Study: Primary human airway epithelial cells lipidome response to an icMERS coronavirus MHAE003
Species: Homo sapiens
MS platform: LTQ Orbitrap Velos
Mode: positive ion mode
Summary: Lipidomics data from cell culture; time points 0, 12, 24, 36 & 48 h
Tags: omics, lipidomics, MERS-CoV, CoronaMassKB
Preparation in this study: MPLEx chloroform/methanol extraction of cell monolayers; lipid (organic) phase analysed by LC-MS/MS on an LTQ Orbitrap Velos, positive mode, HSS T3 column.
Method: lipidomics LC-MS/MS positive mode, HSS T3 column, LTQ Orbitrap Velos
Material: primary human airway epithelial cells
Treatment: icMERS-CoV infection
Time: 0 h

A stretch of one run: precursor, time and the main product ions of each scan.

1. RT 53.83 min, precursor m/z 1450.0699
454.4672 12 / 496.4219 14 / 619.7195 15 / 690.3358 6 / 691.0082 10 / 691.9255 14 / 692.8108 78 / 703.1536 11 / 706.6787 6 / 716.9619 71 / 717.8096 64 / 718.8670 30 / 730.6843 47 / 731.8313 30 / 732.8227 37 / 733.8104 50 / 734.7880 13 / 746.9131 46 / 750.8857 6 / 758.8477 68 / 759.8702 39 / 760.8351 77 / 773.8480 24 / 856.9468 12 / 863.8604 17 / 875.9462 22 / 915.8113 100 / 916.8018 29 / 944.8678 12 / 1073.8088 5 / 1135.2064 8 / 1148.8571 14 / 1335.1359 9 / 1371.1749 29 / 1390.3734 21

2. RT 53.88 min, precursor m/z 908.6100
211.2555 4 / 243.0283 5 / 255.2992 6 / 310.1248 4 / 323.0305 4 / 356.1051 4 / 376.3607 4 / 378.2151 6 / 438.1208 6 / 506.3221 5 / 561.3892 5 / 566.7820 12 / 570.6108 5 / 584.7008 100 / 591.6074 9 / 601.6570 5 / 603.7863 4 / 642.6294 10 / 649.9438 4 / 695.5781 5 / 714.8246 18 / 716.2151 10 / 723.6238 7 / 729.8374 7 / 747.0494 20 / 758.8378 5 / 780.8376 3 / 790.0321 5 / 809.0374 9 / 832.9064 8 / 849.6353 4 / 850.8090 6 / 889.8939 6 / 890.8315 22 / 891.8162 9 / 892.9290 5

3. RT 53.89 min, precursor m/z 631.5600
159.1803 1 / 205.2539 1 / 265.2525 3 / 271.3362 4 / 272.2626 5 / 273.3297 3 / 341.3716 50 / 342.3869 100 / 343.3685 61 / 344.2748 2 / 347.4095 1 / 349.3498 4 / 396.3739 2 / 557.6906 3 / 575.5156 1 / 613.5491 3 / 614.6853 4

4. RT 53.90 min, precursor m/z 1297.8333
413.1824 7 / 444.9713 5 / 538.9487 6 / 568.2109 5 / 636.3806 2 / 682.8789 11 / 732.5527 7 / 739.9019 7 / 750.3092 10 / 758.6998 100 / 759.6547 37 / 760.8104 22 / 808.9679 19 / 844.8059 13 / 977.5535 19 / 978.6588 15 / 1007.0157 25 / 1076.8345 8 / 1154.9585 12 / 1177.9312 3 / 1206.8115 9 / 1238.2510 11 / 1247.0748 11 / 1248.4176 15 / 1252.1680 21 / 1262.2518 9

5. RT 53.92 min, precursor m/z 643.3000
249.2805 3 / 258.3175 1 / 267.3203 37 / 268.3004 13 / 340.0974 9 / 341.0673 3 / 342.1228 14 / 343.2770 1 / 432.8091 1 / 547.9437 1 / 624.2172 4 / 624.9255 3 / 625.7570 20 / 626.4043 100 / 627.2947 3 / 635.1113 2

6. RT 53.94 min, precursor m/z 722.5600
184.0994 100 / 185.1011 21 / 186.0711 3 / 255.2957 2 / 256.2697 1 / 597.6599 15 / 598.6317 9

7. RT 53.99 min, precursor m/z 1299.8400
310.3703 8 / 348.3536 5 / 540.7461 7 / 542.8181 14 / 568.5551 6 / 575.3431 6 / 720.6876 15 / 732.6650 16 / 733.5858 4 / 750.5981 6 / 758.6639 75 / 759.7432 100 / 760.7345 46 / 778.6184 6 / 830.1884 3 / 846.7312 8 / 884.6549 7 / 948.8544 7 / 957.8536 3 / 977.0259 3 / 983.7889 8 / 1008.7972 23 / 1015.8612 7 / 1031.8307 8 / 1032.5781 4 / 1040.3792 10 / 1078.8615 14 / 1094.3878 3 / 1106.7599 20 / 1151.7091 5 / 1152.6642 6 / 1179.3865 4 / 1208.8300 16 / 1221.0430 9 / 1222.3398 5 / 1240.9448 5

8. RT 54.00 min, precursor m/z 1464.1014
704.8103 2 / 705.8622 10 / 706.7228 56 / 707.8139 21 / 720.7318 9 / 721.8402 3 / 732.7196 100 / 733.6731 47 / 734.6610 2 / 746.6982 15 / 747.6914 6 / 758.7362 57 / 759.7449 39 / 760.7631 7 / 761.8352 2 / 772.8438 10 / 773.7842 6 / 774.9053 2 / 818.1401 1 / 843.8081 1 / 889.8560 3 / 890.9503 1 / 915.8499 7 / 916.7888 3 / 941.8350 6 / 942.8569 15 / 943.8295 3 / 1405.3185 3 / 1406.3209 8

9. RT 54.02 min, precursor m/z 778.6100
184.0471 64 / 185.0498 5 / 255.2947 2 / 390.3486 5 / 476.3788 7 / 477.4915 4 / 478.5506 9 / 479.5732 2 / 496.5719 2 / 502.5440 4 / 503.4064 3 / 504.5872 10 / 505.5051 5 / 575.6450 3 / 579.4794 4 / 586.5776 2 / 591.6636 14 / 592.6884 18 / 593.6487 100 / 594.5055 2 / 595.6602 6 / 637.1187 26 / 637.7499 25 / 650.2937 16 / 651.3213 11 / 718.9166 3 / 719.7113 36 / 720.6775 42 / 721.6527 2 / 733.6443 12 / 735.5807 17 / 743.3282 3 / 743.9716 3 / 748.9366 4 / 760.6814 26 / 761.7207 7

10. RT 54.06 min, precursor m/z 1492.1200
732.7344 78 / 733.7046 84 / 734.6935 19 / 746.7212 13 / 747.7184 13 / 748.7874 3 / 758.7353 80 / 759.7336 100 / 760.7446 23 / 772.7350 12 / 773.7247 14 / 774.8224 3 / 818.8777 1 / 915.8802 4 / 916.8116 5 / 917.7976 2 / 941.8308 3 / 942.9152 6 / 943.8480 2 / 1432.3370 10 / 1433.3472 4

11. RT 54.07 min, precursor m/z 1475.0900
450.5004 1 / 690.8448 5 / 691.7016 6 / 714.7091 3 / 715.8713 9 / 716.7150 72 / 717.7233 38 / 718.7784 1 / 720.6775 2 / 729.8687 6 / 730.7917 9 / 731.8967 4 / 732.6787 3 / 742.8115 4 / 754.6672 1 / 755.7809 1 / 757.7726 2 / 758.7122 100 / 759.7507 82 / 760.7863 13 / 761.7629 4 / 772.7480 16 / 773.8088 8 / 784.6546 4 / 785.6299 3 / 841.7969 1 / 844.8816 3 / 882.9301 2 / 899.8572 2 / 900.7267 1 / 941.9863 17 / 942.8500 3 / 1369.2610 2 / 1415.2494 2 / 1416.0516 6 / 1457.7506 2

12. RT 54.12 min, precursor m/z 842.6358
184.0436 14 / 184.8527 1 / 577.5488 1 / 587.6959 1 / 601.6129 1 / 655.7289 11 / 656.7427 20 / 657.7042 100 / 658.5017 6 / 744.8665 2 / 782.7747 2 / 783.7213 3 / 784.8473 5 / 824.7822 9

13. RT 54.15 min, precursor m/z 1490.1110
732.7181 90 / 733.6877 1 / 746.7531 11 / 758.7068 100 / 759.7473 3 / 772.7419 14 / 784.7977 1 / 856.8373 1 / 915.7766 6 / 941.8135 8 / 1431.4729 5

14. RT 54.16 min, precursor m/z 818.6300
184.0479 100 / 184.8004 5 / 233.1365 2 / 582.6399 2 / 605.7883 2 / 631.6598 5 / 632.6618 4 / 633.6987 19 / 634.6431 1 / 635.7559 2 / 721.0496 1 / 759.1847 4 / 759.9132 3 / 760.8007 10 / 800.8423 17 / 801.9830 1 / 818.6381 4

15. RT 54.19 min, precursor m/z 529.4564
129.0854 18 / 184.1880 9 / 202.2061 6 / 203.1842 4 / 217.1732 33 / 225.2402 12 / 231.1814 11 / 245.2093 4 / 300.2319 3 / 311.1712 13 / 326.2999 15 / 327.3732 14 / 401.2663 22 / 408.8529 22 / 466.5049 8 / 471.5046 17 / 472.1643 13 / 473.6770 8 / 492.8655 22 / 493.9925 23 / 511.6578 100 / 512.3924 4

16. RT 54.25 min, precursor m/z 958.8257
255.2490 27 / 267.2727 15 / 295.3569 31 / 337.3808 28 / 358.0604 33 / 365.2926 19 / 398.3103 11 / 399.2341 18 / 493.4019 34 / 536.6150 18 / 543.7256 25 / 589.0660 33 / 589.6713 45 / 614.3005 25 / 620.5800 32 / 693.7324 12 / 699.4045 15 / 704.7366 27 / 720.6748 33 / 743.8088 17 / 757.6442 13 / 759.4548 31 / 777.8202 13 / 789.7209 28 / 798.8973 25 / 842.3853 29 / 845.7397 34 / 858.8999 12 / 868.8361 20 / 874.8187 42 / 898.9919 24 / 900.6559 38 / 927.0751 52 / 940.0035 12 / 940.9044 95 / 941.8242 100

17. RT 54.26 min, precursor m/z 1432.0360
93.9416 6 / 136.0032 6 / 168.9365 7 / 184.0738 12 / 224.8015 7 / 240.9433 6 / 285.7679 6 / 315.6582 5 / 340.2474 7 / 575.5023 100 / 606.5893 7 / 759.6344 7 / 769.2294 7 / 1034.7919 7 / 1130.2645 8 / 1262.5837 10 / 1263.0912 17 / 1297.9269 16 / 1320.5867 8

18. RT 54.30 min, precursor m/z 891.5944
583.4642 2 / 607.5219 2 / 611.6016 1 / 631.7788 15 / 732.2158 1 / 758.7776 16 / 759.7167 36 / 760.7017 100 / 761.6959 3 / 790.8525 2 / 832.6433 1 / 859.8640 7 / 873.7607 5

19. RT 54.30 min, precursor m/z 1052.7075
92.9827 5 / 104.0476 7 / 111.0548 5 / 129.8490 6 / 153.9901 5 / 159.8330 5 / 215.1954 5 / 260.2755 5 / 269.2471 100 / 281.2466 8 / 297.2785 11 / 309.2781 76 / 316.8716 5 / 324.7454 6 / 362.0423 5 / 473.0396 6 / 484.8993 5 / 581.4527 5 / 732.5270 5 / 734.1638 5 / 883.1651 6 / 914.5894 6 / 1027.0630 5

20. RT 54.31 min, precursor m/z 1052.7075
281.3427 2 / 297.3617 4 / 309.2905 18 / 530.5215 2 / 548.6288 36 / 549.2318 1 / 566.6920 12 / 710.7456 6 / 728.7858 2 / 795.7694 1 / 872.8097 17 / 890.8448 12 / 980.8276 1 / 1021.0143 4 / 1034.8953 100 / 1035.8396 5

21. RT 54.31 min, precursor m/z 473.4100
89.0564 2 / 90.0860 1 / 107.0092 2 / 113.1082 2 / 114.1279 2 / 117.0362 2 / 132.1405 5 / 134.9958 38 / 135.9460 14 / 137.0285 11 / 184.1684 1 / 201.1930 2 / 202.2298 3 / 203.2295 1 / 247.0713 16 / 248.2294 20 / 249.1440 13 / 333.3182 1 / 359.3128 16 / 360.3049 68 / 361.2802 100 / 362.1263 1 / 417.3623 9 / 455.4801 7 / 456.2566 3

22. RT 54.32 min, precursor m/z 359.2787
79.0935 2 / 81.0403 2 / 89.0658 9 / 95.0936 2 / 107.1234 5 / 109.1479 3 / 129.1006 7 / 134.9876 100 / 135.8820 3 / 146.1891 3 / 147.0812 1 / 159.1711 3 / 183.1738 3 / 184.0194 2 / 185.1758 4 / 186.0339 2 / 187.0475 4 / 197.1834 4 / 209.1834 2 / 211.1706 3 / 225.1975 6 / 232.2776 1 / 241.2867 1 / 245.0883 3 / 247.2120 83 / 261.3099 1 / 267.2715 8 / 273.2835 2 / 275.1487 1 / 285.2444 2 / 303.1261 2 / 313.3621 1 / 314.3347 8 / 317.0403 2 / 341.2318 29 / 342.2881 5

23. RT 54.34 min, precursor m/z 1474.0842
323.9376 1 / 533.7597 1 / 690.0897 3 / 690.8307 51 / 691.8711 3 / 704.7357 6 / 714.8840 2 / 715.7078 4 / 716.7351 87 / 717.7595 6 / 730.8547 8 / 732.7877 4 / 733.6377 3 / 740.9561 2 / 741.8497 2 / 742.7773 9 / 746.8118 1 / 758.7190 100 / 759.8225 10 / 760.9856 2 / 772.7268 12 / 782.7826 3 / 784.7559 64 / 785.7532 2 / 798.8928 9 / 840.7948 1 / 873.9618 3 / 882.7312 2 / 899.7427 7 / 941.8604 8 / 967.8947 7 / 991.6323 1 / 1290.4999 1 / 1415.3290 9 / 1415.9844 1 / 1456.3345 1

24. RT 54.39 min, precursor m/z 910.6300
243.1840 4 / 281.8738 5 / 308.2294 7 / 333.1738 3 / 352.2722 3 / 358.2924 3 / 390.3508 6 / 484.2970 4 / 539.5541 3 / 541.9496 3 / 575.6128 8 / 584.6874 3 / 603.7932 22 / 605.8242 12 / 610.0632 8 / 629.8328 5 / 631.5336 3 / 633.6353 3 / 647.8169 6 / 691.4131 4 / 716.7458 100 / 723.7595 7 / 724.8279 18 / 740.7628 8 / 762.0739 3 / 796.9314 4 / 822.6722 3 / 825.7384 3 / 850.8528 16 / 852.8068 21 / 861.9371 3 / 872.8231 4 / 878.4056 3 / 879.0392 6 / 892.8979 14 / 893.8330 5

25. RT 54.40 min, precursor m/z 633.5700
135.1639 11 / 136.1793 4 / 160.1675 5 / 161.1538 7 / 162.1371 4 / 175.1935 6 / 187.2037 4 / 235.2570 6 / 236.2948 5 / 249.2635 9 / 250.2843 13 / 263.2461 9 / 264.3021 8 / 267.3305 23 / 268.2887 22 / 274.3430 13 / 275.2839 13 / 279.3296 5 / 291.3578 59 / 292.3055 80 / 326.3894 5 / 330.4078 6 / 341.3498 6 / 343.4125 4 / 347.4034 44 / 348.3720 100 / 349.3683 65 / 541.7406 8 / 558.7158 17 / 559.7805 44 / 577.0016 4 / 577.7355 18 / 615.1488 4 / 615.7780 18

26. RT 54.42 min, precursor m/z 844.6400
184.0293 72 / 185.0779 13 / 186.0813 6 / 246.0763 13 / 303.2454 4 / 323.3375 3 / 482.3979 10 / 506.4403 4 / 526.5126 3 / 556.3100 6 / 561.4597 8 / 562.4790 7 / 589.6735 12 / 599.7979 5 / 602.5273 6 / 606.4086 8 / 608.6304 5 / 612.6235 6 / 627.5553 4 / 631.8900 14 / 657.6360 19 / 658.9199 9 / 659.7412 100 / 703.8890 10 / 757.7902 4 / 758.8206 19 / 759.8242 84 / 784.7957 14 / 785.7014 24 / 786.7338 93 / 788.5042 7 / 808.8304 4 / 809.6558 6 / 815.8196 5 / 826.8307 60 / 827.8293 20

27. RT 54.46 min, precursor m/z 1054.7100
264.3155 5 / 269.2518 3 / 270.2335 2 / 281.2564 2 / 284.2850 4 / 454.3776 2 / 478.9395 2 / 498.4728 5 / 548.5779 8 / 549.6808 30 / 550.6684 13 / 568.6503 4 / 659.7363 2 / 693.6313 2 / 711.6504 2 / 712.7614 3 / 730.6426 4 / 741.5339 3 / 750.1328 2 / 758.8448 2 / 785.9083 2 / 799.6317 1 / 847.9044 2 / 872.6473 6 / 874.8953 7 / 881.9866 2 / 891.1937 1 / 891.8434 3 / 892.9423 9 / 931.0609 3 / 996.1899 4 / 997.2538 2 / 1018.9860 5 / 1027.2239 2 / 1036.8809 100 / 1037.8687 4

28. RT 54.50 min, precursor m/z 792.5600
184.0003 7 / 605.6716 13 / 606.6779 17 / 607.6567 100 / 608.5393 2 / 774.7654 1

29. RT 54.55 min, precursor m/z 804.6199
184.0382 100 / 244.1752 1 / 246.1197 2 / 247.1493 3 / 248.1555 1 / 397.3354 7 / 503.8011 2 / 504.5056 4 / 540.4613 2 / 549.5817 2 / 575.6351 1 / 576.4094 2 / 591.2720 3 / 604.8865 2 / 605.7736 12 / 617.9224 3 / 618.7748 7 / 619.6797 27 / 620.5984 1 / 621.6219 7 / 633.7352 2 / 640.6041 1 / 642.8430 1 / 661.6135 1 / 663.1257 3 / 664.1068 2 / 701.6339 2 / 745.0596 6 / 745.6732 36 / 746.7136 9 / 761.5790 1 / 768.8046 1 / 772.8153 1 / 786.8284 12 / 787.8060 2 / 795.4923 2

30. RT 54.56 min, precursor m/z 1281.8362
407.4221 18 / 427.3637 21 / 490.4256 11 / 574.2819 11 / 595.5842 21 / 598.8519 25 / 666.9012 4 / 702.7794 15 / 758.7943 100 / 784.7147 8 / 802.8524 8 / 829.0333 19 / 833.0018 9 / 989.0118 27 / 990.0656 24 / 990.9048 26 / 1188.2546 24 / 1263.9646 28

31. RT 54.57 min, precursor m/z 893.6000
233.1463 2 / 265.1830 2 / 335.2076 1 / 361.2763 1 / 430.7000 1 / 541.8132 1 / 549.7372 2 / 552.6318 2 / 569.6306 1 / 589.6075 1 / 592.5636 1 / 608.5502 4 / 629.7319 5 / 632.0674 3 / 632.9130 2 / 633.6863 16 / 652.6334 2 / 722.7426 4 / 747.8721 2 / 748.7980 3 / 758.6906 3 / 759.8993 4 / 760.7725 4 / 761.7136 2 / 762.7819 13 / 808.7322 3 / 816.8038 2 / 820.7755 1 / 834.5674 5 / 835.7682 2 / 857.9526 2 / 861.7664 100 / 862.6305 5 / 875.8499 11 / 876.5754 3 / 884.7664 2

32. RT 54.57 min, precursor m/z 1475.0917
690.6334 1 / 691.7662 3 / 692.6991 100 / 693.6995 44 / 706.7139 12 / 707.7216 5 / 716.7142 2 / 717.7552 3 / 718.7084 3 / 746.8732 1 / 758.8943 2 / 759.7189 2 / 760.7450 1 / 778.8938 2 / 784.7102 85 / 785.7402 37 / 786.7151 4 / 798.7950 14 / 799.7925 9 / 869.8579 1 / 875.8407 3 / 876.8572 1 / 967.7992 13 / 968.8416 7 / 1417.3141 5 / 1418.3297 5

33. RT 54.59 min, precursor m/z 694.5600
104.1070 1 / 124.9996 2 / 184.0732 100 / 185.0768 24 / 186.0775 11

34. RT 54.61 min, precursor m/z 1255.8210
309.3648 6 / 393.2798 10 / 555.6285 25 / 669.7661 9 / 697.4096 8 / 718.7685 12 / 746.8254 100 / 759.6150 3 / 760.5020 3 / 797.8022 8 / 848.0995 16 / 861.7146 4 / 863.6544 6 / 872.0619 13 / 913.9746 14 / 981.6049 4 / 986.1528 14 / 1022.9830 4 / 1128.1039 6 / 1157.6312 33 / 1196.8126 7 / 1197.9728 12 / 1199.7380 5

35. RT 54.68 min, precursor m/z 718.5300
184.0934 100 / 185.0853 22 / 186.1034 4 / 476.4627 2 / 477.4612 3 / 478.3953 1 / 481.5667 1 / 575.6382 11 / 576.6508 40 / 577.6298 96 / 578.3276 5 / 658.6974 1 / 659.6942 1 / 700.8380 1

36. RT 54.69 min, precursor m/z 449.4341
111.1046 3 / 123.1194 7 / 137.1096 7 / 141.0905 3 / 151.1894 8 / 155.1491 3 / 165.1438 6 / 169.1566 8 / 179.1755 7 / 183.1945 8 / 193.1725 8 / 197.1703 9 / 207.2318 8 / 211.1806 11 / 221.2165 6 / 225.1902 17 / 235.2743 6 / 239.2327 16 / 249.2838 5 / 253.2303 17 / 263.3004 7 / 267.2710 18 / 281.2670 23 / 291.3077 8 / 295.3029 23 / 305.2973 4 / 309.3427 25 / 323.4024 26 / 333.3984 4 / 337.3820 20 / 347.4269 4 / 351.4036 16 / 365.4167 27 / 379.4278 17 / 393.4068 14 / 431.4987 100

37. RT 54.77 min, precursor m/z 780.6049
104.1070 1 / 124.9998 2 / 146.9817 22 / 184.0733 100 / 575.5028 10 / 597.4855 21 / 721.4772 4

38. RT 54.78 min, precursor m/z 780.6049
184.0347 18 / 597.6141 21 / 721.5880 100 / 722.5963 2

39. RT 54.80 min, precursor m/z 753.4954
184.1094 12 / 227.2478 4 / 310.3827 5 / 339.3993 5 / 362.4333 8 / 363.4283 10 / 364.4249 6 / 367.4067 42 / 388.3548 5 / 390.4570 11 / 391.3897 7 / 394.4624 7 / 469.4782 6 / 497.4295 5 / 533.5184 8 / 561.7854 11 / 569.8903 4 / 608.6956 6 / 609.6953 7 / 610.7325 20 / 611.7745 94 / 612.6962 100 / 628.3733 5 / 636.8361 4 / 639.5912 92 / 640.4958 5 / 693.6711 46 / 694.6992 52 / 695.7582 14 / 696.6086 39 / 697.5737 23 / 709.5421 8 / 719.9147 6 / 734.7358 17 / 735.8002 45 / 736.7167 9

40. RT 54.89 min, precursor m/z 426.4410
101.9311 12 / 125.1040 7 / 155.1797 18 / 174.8436 11 / 184.1455 3 / 203.2409 4 / 211.1674 6 / 230.1840 4 / 235.2710 10 / 238.1610 5 / 256.2793 6 / 259.2001 100 / 269.2909 5 / 270.3000 8 / 280.1916 3 / 285.0982 5 / 299.3486 3 / 314.2040 10 / 320.7253 43 / 327.3304 4 / 340.3584 4 / 348.4030 3 / 351.2476 9 / 354.4353 47 / 355.9643 10 / 369.3165 11 / 381.3337 13 / 384.4450 8 / 390.4528 3 / 392.2680 8 / 395.4347 3 / 397.1902 5 / 409.4709 81
